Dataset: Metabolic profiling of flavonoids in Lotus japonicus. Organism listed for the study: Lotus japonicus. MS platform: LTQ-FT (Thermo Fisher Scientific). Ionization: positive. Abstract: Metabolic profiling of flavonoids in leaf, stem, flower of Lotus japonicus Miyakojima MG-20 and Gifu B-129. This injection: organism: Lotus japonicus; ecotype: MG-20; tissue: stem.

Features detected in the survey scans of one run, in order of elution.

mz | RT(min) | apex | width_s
381.079 | 9.65 | 2.3e4 | 3
266.232 | 9.67 | 1.9e4 | 5
266.232 | 9.72 | 1.9e4 | 4
360.150 | 9.72 | 1.5e4 | 18
249.206 | 9.74 | 2.6e4 | 7
271.188 | 9.74 | 1.4e4 | 7
266.232 | 9.80 | 1.9e4 | 6
249.206 | 9.83 | 2.4e4 | 6
266.232 | 9.88 | 1.9e4 | 5
1139.596 | 9.96 | 2.9e4 | 3
1140.600 | 9.98 | 3.9e4 | 3
249.206 | 9.99 | 2.8e4 | 8
377.042 | 10.03 | 2.7e4 | 3
360.148 | 10.06 | 3.4e4 | 3
228.134 | 10.06 | 6.3e4 | 4
249.206 | 10.10 | 2.4e4 | 4
810.395 | 10.11 | 5.1e4 | 2
609.266 | 10.15 | 6.0e4 | 4
561.839 | 10.18 | 2.5e4 | 7
249.206 | 10.18 | 2.4e4 | 5
266.232 | 10.18 | 2.0e4 | 9
249.206 | 10.22 | 2.1e4 | 3
376.038 | 10.25 | 3.1e4 | 18
271.188 | 10.25 | 1.4e4 | 10
365.108 | 10.26 | 5.0e4 | 3
380.034 | 10.26 | 4.3e4 | 3
249.206 | 10.28 | 2.6e4 | 4
561.839 | 10.28 | 2.5e4 | 10
266.232 | 10.36 | 2.1e4 | 8
378.035 | 10.38 | 3.0e4 | 10
249.206 | 10.47 | 2.7e4 | 6
266.232 | 10.49 | 1.6e4 | 4
376.038 | 10.55 | 3.4e4 | 14
266.232 | 10.60 | 1.5e4 | 5
249.206 | 10.61 | 2.8e4 | 11
1120.728 | 10.61 | 1.8e4 | 80
1139.602 | 10.65 | 2.5e4 | 4
609.270 | 10.67 | 7.6e4 | 4
407.031 | 10.73 | 6.8e4 | 2
812.989 | 10.75 | 1.7e4 | 11
816.984 | 10.77 | 4.0e4 | 10
438.982 | 10.78 | 6.4e4 | 3
210.061 | 10.78 | 3.3e4 | 6
551.351 | 10.80 | 2.8e4 | 35
815.991 | 10.80 | 1.4e4 | 11
378.035 | 10.82 | 4.2e4 | 18
234.060 | 10.82 | 1.5e4 | 7
550.848 | 10.82 | 1.3e4 | 31
409.018 | 10.84 | 4.3e4 | 3
210.061 | 10.88 | 5.1e4 | 5
215.016 | 10.88 | 1.9e4 | 5
540.612 | 10.89 | 1.7e4 | 13
1163.617 | 10.89 | 1.4e4 | 10
402.088 | 10.89 | 1.4e4 | 20
448.974 | 10.90 | 3.9e4 | 3
234.061 | 10.91 | 1.7e4 | 6
550.848 | 10.91 | 1.4e4 | 8
360.150 | 10.92 | 2.1e4 | 4
423.018 | 10.92 | 2.1e4 | 3
378.035 | 10.93 | 4.0e4 | 7
407.043 | 10.96 | 6.8e4 | 17
215.016 | 10.96 | 2.7e4 | 4
404.035 | 10.97 | 4.4e4 | 20
380.032 | 10.97 | 1.4e4 | 12
437.974 | 10.98 | 5.7e4 | 4
817.987 | 11.00 | 1.7e4 | 18
405.459 | 11.00 | 1.4e4 | 2
599.057 | 11.00 | 2.9e4 | 26
249.206 | 11.00 | 2.3e4 | 6
500.048 | 11.00 | 1.8e4 | 19
631.007 | 11.02 | 1.4e4 | 21
550.848 | 11.02 | 1.4e4 | 12
266.232 | 11.03 | 1.4e4 | 7
376.038 | 11.05 | 4.0e4 | 21
446.975 | 11.06 | 5.0e4 | 13
616.038 | 11.07 | 2.0e4 | 24
807.061 | 11.07 | 1.5e4 | 27
812.990 | 11.08 | 1.7e4 | 20
266.232 | 11.10 | 1.6e4 | 4
615.035 | 11.13 | 8.1e4 | 33
249.206 | 11.13 | 2.4e4 | 8
249.206 | 11.19 | 2.4e4 | 4
450.968 | 11.22 | 1.4e4 | 3
249.206 | 11.24 | 2.1e4 | 4
266.232 | 11.25 | 1.3e4 | 5
407.030 | 11.31 | 3.2e4 | 3
379.036 | 11.33 | 2.9e4 | 2
249.206 | 11.33 | 3.0e4 | 5
561.839 | 11.33 | 2.5e4 | 55
376.038 | 11.35 | 3.3e4 | 5
1140.654 | 11.35 | 2.1e4 | 17
377.043 | 11.36 | 2.9e4 | 3
210.061 | 11.38 | 1.4e4 | 5
249.206 | 11.40 | 2.5e4 | 5
1139.651 | 11.41 | 3.3e4 | 18
376.038 | 11.41 | 3.1e4 | 6
610.270 | 11.42 | 4.8e4 | 5
378.035 | 11.47 | 3.7e4 | 21
249.206 | 11.47 | 2.7e4 | 6
266.232 | 11.50 | 1.7e4 | 9
380.033 | 11.51 | 4.8e4 | 3
610.270 | 11.51 | 3.5e4 | 3
215.016 | 11.54 | 1.4e4 | 8
379.041 | 11.55 | 2.5e4 | 3
814.986 | 11.55 | 3.9e4 | 23
1101.654 | 11.55 | 1.4e4 | 9
381.133 | 11.58 | 4.9e4 | 3
407.043 | 11.58 | 5.2e4 | 15
376.038 | 11.58 | 4.3e4 | 6
616.038 | 11.60 | 2.1e4 | 14
215.016 | 11.61 | 1.9e4 | 5
448.971 | 11.61 | 1.5e4 | 13
408.047 | 11.62 | 2.6e4 | 3
450.969 | 11.62 | 2.4e4 | 3
814.966 | 11.62 | 2.2e4 | 3
1163.617 | 11.62 | 1.4e4 | 4
404.034 | 11.63 | 3.5e4 | 13
249.206 | 11.65 | 2.6e4 | 8
599.057 | 11.65 | 2.5e4 | 16
308.021 | 11.65 | 2.1e4 | 7
266.232 | 11.65 | 1.5e4 | 7
438.981 | 11.66 | 4.7e4 | 8
807.061 | 11.66 | 2.2e4 | 18
446.975 | 11.67 | 4.0e4 | 10
215.016 | 11.68 | 1.6e4 | 6
816.984 | 11.69 | 3.5e4 | 24
812.990 | 11.69 | 1.4e4 | 24
409.021 | 11.70 | 4.6e4 | 3
266.232 | 11.71 | 1.9e4 | 6
308.021 | 11.71 | 1.6e4 | 6
407.030 | 11.71 | 1.5e4 | 20
550.848 | 11.71 | 1.4e4 | 31
377.043 | 11.72 | 2.2e4 | 3
818.981 | 11.72 | 3.0e4 | 7
437.974 | 11.75 | 2.9e4 | 5
249.206 | 11.77 | 2.7e4 | 5
266.232 | 11.80 | 1.8e4 | 3
271.188 | 11.86 | 6.8e4 | 3
379.040 | 11.89 | 2.3e4 | 5
611.285 | 11.89 | 2.1e4 | 3
249.206 | 11.90 | 2.6e4 | 6
378.035 | 12.01 | 3.8e4 | 24
249.206 | 12.04 | 2.2e4 | 5
266.232 | 12.04 | 2.0e4 | 16
1140.610 | 12.05 | 1.6e4 | 2
322.110 | 12.09 | 3.2e4 | 4
249.206 | 12.15 | 2.6e4 | 5
322.105 | 12.17 | 5.3e4 | 3
376.038 | 12.19 | 3.8e4 | 22
249.206 | 12.19 | 2.2e4 | 3
377.042 | 12.25 | 3.7e4 | 3
810.393 | 12.30 | 3.6e4 | 4
249.206 | 12.32 | 2.4e4 | 9
322.106 | 12.33 | 1.6e4 | 7
378.035 | 12.35 | 3.2e4 | 18
365.107 | 12.39 | 1.7e4 | 3
376.038 | 12.41 | 3.7e4 | 8
322.106 | 12.41 | 1.9e4 | 8
266.232 | 12.41 | 1.9e4 | 8
249.206 | 12.43 | 2.5e4 | 6
377.043 | 12.44 | 2.7e4 | 3
1139.606 | 12.44 | 2.7e4 | 5
271.189 | 12.45 | 8.5e4 | 3
810.389 | 12.45 | 2.4e4 | 4
249.206 | 12.49 | 2.7e4 | 4
1139.609 | 12.56 | 5.5e4 | 8
810.386 | 12.56 | 3.7e4 | 3
249.206 | 12.57 | 2.3e4 | 4
377.040 | 12.58 | 3.3e4 | 4
266.232 | 12.59 | 1.8e4 | 6
378.035 | 12.63 | 3.0e4 | 11
322.107 | 12.63 | 1.6e4 | 7
249.206 | 12.66 | 2.6e4 | 7
380.031 | 12.72 | 4.0e4 | 3
360.151 | 12.72 | 1.9e4 | 3
266.232 | 12.74 | 1.6e4 | 4
249.206 | 12.76 | 2.7e4 | 10
1139.619 | 12.81 | 4.0e4 | 7
376.038 | 12.85 | 3.8e4 | 16
322.107 | 12.87 | 8.2e4 | 8
378.035 | 12.87 | 3.4e4 | 12
323.111 | 12.89 | 6.8e4 | 3
266.232 | 12.90 | 2.0e4 | 9
810.392 | 12.91 | 4.6e4 | 4
1139.600 | 12.95 | 4.5e4 | 5
266.232 | 12.96 | 1.8e4 | 4
249.206 | 12.98 | 2.4e4 | 5
1125.647 | 13.02 | 6.8e4 | 2
610.268 | 13.02 | 4.6e4 | 7
266.232 | 13.04 | 1.6e4 | 3
249.206 | 13.06 | 3.3e4 | 5
378.035 | 13.06 | 3.3e4 | 10
1140.606 | 13.08 | 2.9e4 | 3
611.292 | 13.08 | 1.3e4 | 3
271.185 | 13.11 | 6.3e4 | 3
810.395 | 13.11 | 2.5e4 | 4
249.206 | 13.12 | 2.2e4 | 4
266.232 | 13.13 | 1.9e4 | 6
839.406 | 13.20 | 6.1e4 | 11
231.134 | 13.20 | 2.2e4 | 6
376.038 | 13.23 | 4.2e4 | 13
378.035 | 13.24 | 5.0e4 | 11
1232.790 | 13.24 | 1.9e4 | 10
814.987 | 13.26 | 3.4e4 | 11
550.848 | 13.27 | 1.3e4 | 27
814.962 | 13.28 | 2.2e4 | 3
816.984 | 13.29 | 3.2e4 | 28
249.206 | 13.34 | 2.4e4 | 7
376.038 | 13.37 | 5.9e4 | 17
374.040 | 13.38 | 2.7e4 | 3
346.162 | 13.39 | 1.8e4 | 3
266.232 | 13.40 | 1.7e4 | 6
349.991 | 13.41 | 2.1e4 | 3
380.034 | 13.42 | 6.7e4 | 3
378.035 | 13.45 | 5.2e4 | 15
249.206 | 13.45 | 2.3e4 | 11
1139.600 | 13.46 | 5.2e4 | 4
1126.631 | 13.46 | 2.8e4 | 4
810.388 | 13.49 | 2.8e4 | 4
483.065 | 13.54 | 5.4e4 | 30
1140.599 | 13.55 | 4.1e4 | 4
335.029 | 13.55 | 3.9e4 | 3
376.038 | 13.57 | 5.6e4 | 4
818.981 | 13.57 | 2.1e4 | 30
812.990 | 13.57 | 1.4e4 | 30
817.988 | 13.59 | 1.3e4 | 12
610.284 | 13.60 | 7.6e4 | 33
335.028 | 13.61 | 3.4e4 | 4
1119.725 | 13.62 | 6.2e4 | 225
377.043 | 13.63 | 6.7e4 | 3
271.189 | 13.63 | 4.8e4 | 4
397.085 | 13.63 | 1.6e4 | 8
249.206 | 13.65 | 2.4e4 | 8
266.232 | 13.65 | 2.1e4 | 3
561.832 | 13.65 | 1.4e4 | 25
810.389 | 13.72 | 4.2e4 | 4
266.232 | 13.73 | 1.6e4 | 6
249.206 | 13.76 | 2.8e4 | 8
365.103 | 13.82 | 1.8e4 | 3
271.188 | 13.82 | 1.3e4 | 13
376.038 | 13.84 | 3.8e4 | 8
378.035 | 13.87 | 3.3e4 | 3
1139.603 | 13.88 | 5.5e4 | 2
360.152 | 13.88 | 2.9e4 | 3
365.108 | 13.93 | 2.9e4 | 3
380.030 | 13.96 | 7.0e4 | 3
379.035 | 13.99 | 3.6e4 | 3
1126.640 | 13.99 | 1.6e4 | 3
376.038 | 14.01 | 3.3e4 | 6
378.035 | 14.06 | 3.6e4 | 16
249.206 | 14.06 | 2.8e4 | 11
627.174 | 14.12 | 1.9e4 | 7
1125.629 | 14.13 | 6.8e4 | 2
266.232 | 14.14 | 2.3e4 | 11
249.206 | 14.18 | 2.4e4 | 8
434.202 | 14.18 | 2.1e4 | 6
377.041 | 14.19 | 4.0e4 | 3
376.038 | 14.20 | 4.0e4 | 18
1140.610 | 14.30 | 4.3e4 | 4
266.232 | 14.31 | 2.4e4 | 6
1139.572 | 14.33 | 4.8e4 | 5
249.206 | 14.34 | 2.7e4 | 6
551.341 | 14.35 | 1.4e4 | 4
561.831 | 14.35 | 1.5e4 | 8
551.351 | 14.36 | 3.1e4 | 5
266.232 | 14.46 | 2.0e4 | 5
610.265 | 14.47 | 5.1e4 | 4
570.325 | 14.47 | 1.9e4 | 4
269.106 | 14.49 | 8.4e4 | 3
376.038 | 14.51 | 3.8e4 | 6
378.035 | 14.57 | 3.5e4 | 5
1139.596 | 14.58 | 5.1e4 | 4
271.188 | 14.59 | 1.5e4 | 5
266.232 | 14.62 | 1.9e4 | 9
378.035 | 14.70 | 3.3e4 | 8
249.206 | 14.70 | 2.7e4 | 7
561.832 | 14.70 | 1.3e4 | 17
271.188 | 14.70 | 1.3e4 | 6
266.232 | 14.71 | 2.2e4 | 7
365.103 | 14.79 | 2.5e4 | 3
540.612 | 14.79 | 1.4e4 | 2
321.099 | 14.79 | 2.7e4 | 6
378.035 | 14.81 | 3.7e4 | 10
266.232 | 14.81 | 2.0e4 | 8
641.190 | 14.85 | 5.6e4 | 14
380.033 | 14.96 | 2.9e4 | 3
562.333 | 14.96 | 1.6e4 | 32
249.206 | 14.98 | 2.9e4 | 10
561.839 | 15.00 | 3.7e4 | 188
271.188 | 15.03 | 1.5e4 | 7
561.832 | 15.03 | 1.4e4 | 5
365.106 | 15.04 | 2.9e4 | 2
266.232 | 15.04 | 2.3e4 | 10
609.269 | 15.08 | 8.5e4 | 3
570.832 | 15.08 | 3.2e4 | 3
611.285 | 15.08 | 1.4e4 | 3
266.232 | 15.17 | 2.1e4 | 8
321.099 | 15.17 | 1.6e4 | 5
641.173 | 15.18 | 2.0e4 | 3
249.206 | 15.19 | 2.9e4 | 7
270.155 | 15.20 | 1.6e4 | 6
249.206 | 15.25 | 2.4e4 | 3
365.104 | 15.26 | 3.2e4 | 3
378.035 | 15.26 | 3.6e4 | 12
360.148 | 15.29 | 2.2e4 | 3
266.232 | 15.29 | 2.0e4 | 4
376.038 | 15.31 | 3.9e4 | 50
643.187 | 15.33 | 2.1e4 | 6
266.232 | 15.34 | 2.1e4 | 3
1101.438 | 15.35 | 8.2e4 | 4
249.206 | 15.36 | 2.8e4 | 4
321.099 | 15.37 | 8.2e4 | 7
284.160 | 15.37 | 1.7e4 | 13
271.188 | 15.37 | 1.4e4 | 5
249.206 | 15.40 | 2.3e4 | 3
266.232 | 15.42 | 2.2e4 | 7
551.354 | 15.44 | 4.0e4 | 3
360.150 | 15.44 | 3.7e4 | 4
383.144 | 15.48 | 5.5e4 | 6
810.394 | 15.49 | 3.7e4 | 4
365.104 | 15.51 | 3.2e4 | 6
284.160 | 15.56 | 3.1e4 | 4
249.206 | 15.58 | 2.7e4 | 4
379.040 | 15.60 | 2.6e4 | 3
266.232 | 15.61 | 2.4e4 | 10
249.206 | 15.67 | 2.3e4 | 3
266.232 | 15.67 | 2.1e4 | 3
271.188 | 15.67 | 1.4e4 | 6
610.275 | 15.71 | 5.2e4 | 3
376.038 | 15.72 | 3.6e4 | 8
249.206 | 15.72 | 2.9e4 | 4
378.035 | 15.73 | 3.6e4 | 20
1139.605 | 15.76 | 3.4e4 | 5
380.029 | 15.77 | 4.3e4 | 3
295.151 | 15.79 | 4.1e4 | 5
266.232 | 15.81 | 2.1e4 | 9
365.107 | 15.82 | 1.9e4 | 4
1101.654 | 15.83 | 1.5e4 | 13
1125.658 | 15.87 | 7.9e4 | 2
249.206 | 15.91 | 2.6e4 | 9
266.232 | 15.91 | 1.9e4 | 3
810.391 | 15.91 | 5.8e4 | 3
405.251 | 15.94 | 1.8e4 | 7
271.188 | 15.95 | 1.4e4 | 16
480.987 | 15.96 | 1.8e4 | 3
378.035 | 15.97 | 3.6e4 | 6
266.232 | 15.98 | 1.7e4 | 5
249.206 | 16.03 | 3.1e4 | 5
379.037 | 16.06 | 2.9e4 | 3
1139.606 | 16.07 | 3.5e4 | 5
376.038 | 16.08 | 3.7e4 | 4
378.035 | 16.09 | 3.5e4 | 11
266.232 | 16.09 | 1.7e4 | 3
249.206 | 16.16 | 2.4e4 | 7
570.324 | 16.18 | 2.0e4 | 3
611.285 | 16.21 | 1.6e4 | 3
266.232 | 16.22 | 2.3e4 | 8
271.188 | 16.22 | 1.6e4 | 5
1139.608 | 16.23 | 3.9e4 | 4
249.206 | 16.28 | 2.8e4 | 7
266.232 | 16.31 | 2.6e4 | 6
1139.612 | 16.32 | 3.9e4 | 3
380.033 | 16.40 | 4.6e4 | 3
249.206 | 16.42 | 2.5e4 | 7
266.232 | 16.44 | 2.0e4 | 6
249.206 | 16.48 | 2.8e4 | 4
265.139 | 16.58 | 3.8e4 | 4
378.035 | 16.58 | 3.7e4 | 10
391.284 | 16.59 | 2.1e4 | 4
376.038 | 16.59 | 3.9e4 | 15
266.232 | 16.59 | 2.5e4 | 8
561.839 | 16.61 | 4.1e4 | 124
286.068 | 16.62 | 2.7e4 | 3
270.095 | 16.63 | 2.2e4 | 6
517.200 | 16.63 | 1.7e4 | 7
818.981 | 16.64 | 2.0e4 | 22
551.351 | 16.67 | 3.4e4 | 8
376.038 | 16.67 | 4.3e4 | 6
610.272 | 16.68 | 4.5e4 | 4
812.990 | 16.69 | 1.7e4 | 14
266.232 | 16.70 | 2.4e4 | 7
249.206 | 16.72 | 2.6e4 | 5
561.832 | 16.73 | 1.6e4 | 9
271.188 | 16.75 | 1.5e4 | 14
249.206 | 16.78 | 2.6e4 | 5
1139.602 | 16.79 | 5.3e4 | 5
376.038 | 16.80 | 4.1e4 | 6
378.035 | 16.81 | 3.7e4 | 5
266.232 | 16.81 | 2.7e4 | 9
480.980 | 16.87 | 1.6e4 | 3
378.035 | 16.94 | 3.7e4 | 5
1188.800 | 16.94 | 2.8e4 | 9
336.310 | 16.94 | 1.8e4 | 5
336.311 | 16.99 | 1.8e4 | 5
266.232 | 17.02 | 2.6e4 | 12
561.831 | 17.05 | 1.6e4 | 14
378.035 | 17.06 | 3.7e4 | 17
360.176 | 17.08 | 2.8e4 | 7
376.038 | 17.09 | 4.2e4 | 35
249.206 | 17.13 | 3.0e4 | 8
